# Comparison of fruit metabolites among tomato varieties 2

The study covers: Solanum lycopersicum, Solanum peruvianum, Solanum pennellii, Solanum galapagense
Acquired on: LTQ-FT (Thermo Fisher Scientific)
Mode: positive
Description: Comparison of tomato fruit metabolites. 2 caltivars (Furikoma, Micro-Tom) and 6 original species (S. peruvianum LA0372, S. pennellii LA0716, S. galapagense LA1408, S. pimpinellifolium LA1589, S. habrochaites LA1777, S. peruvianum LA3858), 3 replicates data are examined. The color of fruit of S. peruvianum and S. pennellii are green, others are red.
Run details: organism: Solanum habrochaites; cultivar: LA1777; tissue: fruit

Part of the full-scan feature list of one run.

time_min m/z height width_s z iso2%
36.48 811.403 2.1e4 24 - -
36.48 379.048 5.6e3 26 - -
36.52 269.810 1.3e4 55 - -
36.52 781.541 8.2e3 17 - -
36.52 377.047 7.2e3 13 - -
36.52 759.559 6.1e3 21 - -
36.52 780.574 5.3e3 17 - -
36.55 782.552 5.8e4 22 - -
36.58 697.483 1.1e4 31 - -
36.58 609.241 8.3e3 35 - -
36.62 545.945 1.0e4 31 - -
36.62 783.605 7.1e3 44 - -
36.62 1123.643 6.7e3 26 - -
36.62 782.620 6.5e3 14 - -
36.65 518.325 2.5e4 12 - -
36.65 1141.660 8.2e3 18 - -
36.68 756.520 1.2e4 53 - -
36.68 609.311 7.9e3 72 - -
36.68 207.159 6.0e3 14 - -
36.71 224.186 1.0e4 117 - -
36.78 674.477 1.0e4 16 - -
36.81 377.046 1.0e4 53 - -
36.81 811.439 8.1e3 33 - -
36.84 782.551 5.8e4 16 - -
36.84 249.206 3.9e4 22 - -
36.84 142.098 2.8e4 31 - -
36.84 382.030 1.6e4 18 - -
36.84 811.403 1.5e4 14 - -
36.84 546.280 9.4e3 22 - -
36.84 539.604 8.7e3 20 - -
36.88 215.848 1.0e4 14 - -
36.91 381.036 2.5e4 43 - -
36.91 1123.642 1.0e4 31 - -
36.95 541.616 1.1e4 43 - -
36.98 235.176 8.5e3 14 - -
36.98 811.385 5.7e3 39 - -
37.01 781.540 4.4e3 14 - -
37.04 611.278 1.0e4 28 - -
37.08 382.030 1.5e4 13 - -
37.08 756.556 1.2e4 82 - -
37.08 143.118 1.0e4 12 - -
37.08 541.274 8.3e3 59 - -
37.11 810.382 1.4e4 53 - -
37.11 239.212 1.3e4 146 - -
37.14 541.282 4.2e4 288 - -
37.14 478.287 2.5e4 9 - -
37.14 681.387 1.1e4 10 - -
37.14 545.945 1.0e4 35 - -
37.17 266.233 4.5e4 21 - -
37.17 353.269 1.9e4 7 - -
37.17 540.604 1.7e4 60 - -
37.17 811.898 7.2e3 17 - -
37.20 897.488 1.8e4 8 - -
37.20 1102.824 1.1e4 15 - -
37.20 143.118 9.0e3 8 - -
37.20 786.585 8.2e3 15 - -
37.23 198.185 1.1e4 17 - -
37.27 343.266 1.2e4 41 - -
37.27 379.047 4.4e3 12 - -
37.30 810.399 3.5e4 95 - -
37.30 1132.741 7.2e3 14 - -
37.30 378.020 6.5e3 45 - -
37.33 783.607 8.4e3 35 - -
37.33 824.567 8.1e3 20 - -
37.33 249.204 4.6e3 10 - -
37.36 324.327 6.5e4 8 - -
37.36 599.411 2.0e4 8 - -
37.36 376.023 6.2e3 16 - -
37.40 381.036 2.3e4 12 - -
37.43 235.175 6.7e3 41 - -
37.43 1102.629 5.5e3 26 - -
37.46 783.545 2.1e4 12 - -
37.46 198.185 8.6e3 10 - -
37.46 376.050 5.9e3 53 - -
37.50 756.522 1.1e4 25 - -
37.50 345.282 8.6e3 28 - -
37.53 308.001 2.1e4 39 - -
37.53 782.602 1.7e4 271 - -
37.53 540.621 1.1e4 33 - -
37.53 379.044 7.6e3 54 - -
37.53 810.450 7.4e3 62 - -
37.56 1118.731 4.6e4 657 - -
37.56 781.541 8.8e3 68 - -
37.56 1119.690 5.9e3 18 - -
37.60 249.206 3.6e4 51 - -
37.60 539.608 1.3e4 20 - -
37.60 1101.662 8.8e3 30 - -
37.63 811.403 1.8e4 48 - -
37.63 269.813 1.1e4 41 - -
37.63 377.048 8.5e3 16 - -
37.66 288.254 2.8e4 12 - -
37.66 309.998 2.0e4 52 - -
37.66 540.939 1.9e4 99 - -
37.66 359.751 1.3e4 43 - -
37.66 610.304 9.3e3 87 - -
37.66 378.047 7.6e3 46 - -
37.73 381.036 2.5e4 38 - -
37.73 782.505 8.1e3 85 - -
37.73 376.023 6.4e3 15 - -
37.76 846.552 4.7e4 35 1 -
37.76 685.482 6.7e3 15 - -
37.79 1123.643 9.2e3 25 - -
37.82 478.287 1.7e4 7 - -
37.82 810.884 1.4e4 82 - -
37.82 469.348 1.3e4 15 - -
37.82 271.188 8.5e3 19 - -
37.82 759.556 8.3e3 19 - -
37.85 142.098 2.5e4 15 - -
37.85 308.001 2.0e4 9 - -
37.85 539.621 1.3e4 13 - -
37.85 343.267 1.1e4 11 - -
37.85 784.594 8.3e3 9 - -
37.88 359.747 1.1e4 95 - -
37.88 478.301 8.0e3 13 - -
37.98 249.206 3.4e4 21 - -
37.98 453.169 1.7e4 11 - -
37.98 790.265 4.8e3 9 - -
38.01 792.223 8.9e3 13 - -
38.01 783.506 5.3e3 17 - -
38.04 415.207 5.1e4 11 1 -
38.04 867.375 3.3e4 9 1 -
38.04 1196.782 2.9e4 11 1 -
38.04 432.233 2.6e4 11 1 -
38.04 649.386 2.2e4 11 - -
38.04 299.149 1.9e4 8 - -
38.04 502.281 1.7e4 11 - -
38.04 143.118 1.2e4 48 - -
38.04 790.225 1.1e4 13 - -
38.07 446.255 2.2e4 13 - -
38.07 794.240 1.8e4 13 - -
38.07 142.097 1.7e4 9 - -
38.07 460.271 1.4e4 11 - -
38.13 239.212 1.2e4 66 - -
38.13 376.022 5.1e3 16 - -
38.20 308.001 1.9e4 10 - -
38.23 359.749 1.2e4 53 - -
38.23 546.279 9.3e3 16 - -
38.26 249.206 3.1e4 24 - -
38.26 539.626 1.1e4 14 - -
38.26 237.187 6.7e3 18 - -
38.30 370.259 3.2e4 10 - -
38.30 142.098 2.2e4 29 - -
38.30 311.222 2.2e4 16 - -
38.30 382.030 1.8e4 90 - -
38.30 229.144 1.5e4 8 - -
38.30 830.558 1.5e4 22 - -
38.30 143.118 8.1e3 14 - -
38.33 381.036 2.9e4 20 - -
38.33 381.031 6.6e3 30 - -
38.37 1141.668 9.9e3 16 - -
38.37 783.606 8.7e3 89 - -
38.40 541.616 1.1e4 32 - -
38.40 359.753 1.0e4 12 - -
38.40 1102.666 9.5e3 26 - -
38.40 271.188 9.5e3 22 - -
38.40 379.031 5.5e3 12 - -
38.43 142.098 2.2e4 12 - -
38.43 308.001 2.0e4 16 - -
38.43 345.282 8.3e3 22 - -
38.43 410.762 7.8e3 37 - -
38.43 266.230 6.8e3 56 - -
38.47 317.196 1.7e4 8 - -
38.47 235.174 6.0e3 37 - -
38.50 610.305 7.3e3 43 - -
38.53 609.311 6.4e3 14 - -
38.56 782.552 6.6e4 199 - -
38.56 381.036 2.6e4 14 - -
38.60 810.383 1.6e4 28 2 -
38.60 143.118 1.0e4 40 - -
38.60 1253.537 9.5e3 28 - -
38.60 758.588 7.1e3 25 - -
38.60 380.043 6.7e3 10 - -
38.60 378.020 5.5e3 34 - -
38.63 308.001 2.1e4 17 - -
38.63 359.744 8.9e3 18 - -
38.66 309.998 1.8e4 32 - -
38.66 812.420 1.0e4 8 - -
38.66 378.046 9.3e3 28 - -
38.66 540.956 5.7e3 32 - -
38.70 1101.738 6.9e3 16 - -
38.73 249.206 3.0e4 17 - -
38.76 381.036 2.2e4 14 - -
38.79 520.354 1.3e4 9 - -
38.79 810.951 5.8e3 9 - -
38.81 520.333 5.5e4 12 1 -
38.81 1119.692 6.0e3 22 - -
38.84 783.591 1.9e4 232 - -
38.84 546.280 9.2e3 18 - -
38.87 524.373 3.4e4 30 - -
38.90 249.206 2.9e4 11 - -
38.90 142.098 2.0e4 22 - -
38.96 309.998 2.2e4 16 - -
38.96 811.403 1.4e4 30 - -
38.96 539.616 1.4e4 45 - -
38.96 376.050 1.0e4 44 - -
39.00 782.540 3.8e4 18 - -
39.00 249.206 3.0e4 16 - -
39.00 697.483 1.3e4 54 - -
39.00 269.812 1.2e4 34 - -
39.00 1118.689 9.4e3 62 - -
